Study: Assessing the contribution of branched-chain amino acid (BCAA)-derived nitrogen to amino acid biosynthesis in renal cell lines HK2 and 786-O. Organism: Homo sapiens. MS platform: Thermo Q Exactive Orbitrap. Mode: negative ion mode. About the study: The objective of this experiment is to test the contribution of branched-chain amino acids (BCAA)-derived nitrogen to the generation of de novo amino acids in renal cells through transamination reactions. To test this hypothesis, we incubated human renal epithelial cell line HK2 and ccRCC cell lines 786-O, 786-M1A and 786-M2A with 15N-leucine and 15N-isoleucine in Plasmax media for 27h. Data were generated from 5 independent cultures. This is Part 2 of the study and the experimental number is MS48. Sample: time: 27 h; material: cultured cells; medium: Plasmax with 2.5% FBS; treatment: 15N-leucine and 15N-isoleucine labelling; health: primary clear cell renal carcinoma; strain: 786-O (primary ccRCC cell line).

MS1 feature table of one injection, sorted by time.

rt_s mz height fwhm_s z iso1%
468 352.861 5.8e4 30 - -
469 203.053 7.8e4 18 - -
469 213.185 6.6e4 109 - -
469 261.055 5.0e4 23 - -
470 260.997 1.4e5 33 - -
470 244.066 1.1e5 33 - -
471 121.029 7.1e5 14 - -
471 164.038 1.1e5 19 - -
473 262.995 1.3e5 33 - -
474 90.971 3.2e5 24 - -
475 183.081 4.9e5 5 - -
475 221.117 2.1e5 620 - -
475 112.017 8.5e4 9 - -
475 289.069 6.2e4 19 - -
475 133.087 5.3e4 68 - -
478 142.050 5.3e4 27 - -
479 85.029 2.2e5 18 - -
479 154.036 1.8e5 21 - -
479 253.092 9.2e4 22 - -
480 154.947 6.2e5 15 - -
480 127.897 2.7e5 44 - -
480 221.800 2.1e5 84 - -
482 247.046 6.8e4 22 - -
483 138.019 6.5e5 13 - -
483 98.967 4.7e5 17 - -
483 183.082 2.2e5 6 - -
483 219.142 5.2e4 51 - -
484 267.024 1.5e5 17 - -
484 173.092 1.3e5 21 - -
484 289.006 5.4e4 18 - -
486 144.975 2.8e5 51 - -
486 80.917 1.5e5 36 - -
486 219.186 9.0e4 48 - -
487 90.971 3.2e5 6 - -
487 152.035 2.3e5 37 1 11
489 206.046 6.7e4 82 - -
491 140.978 8.6e4 69 - -
491 272.921 5.4e4 53 - -
491 165.894 5.4e4 23 - -
492 96.969 6.1e5 4 - -
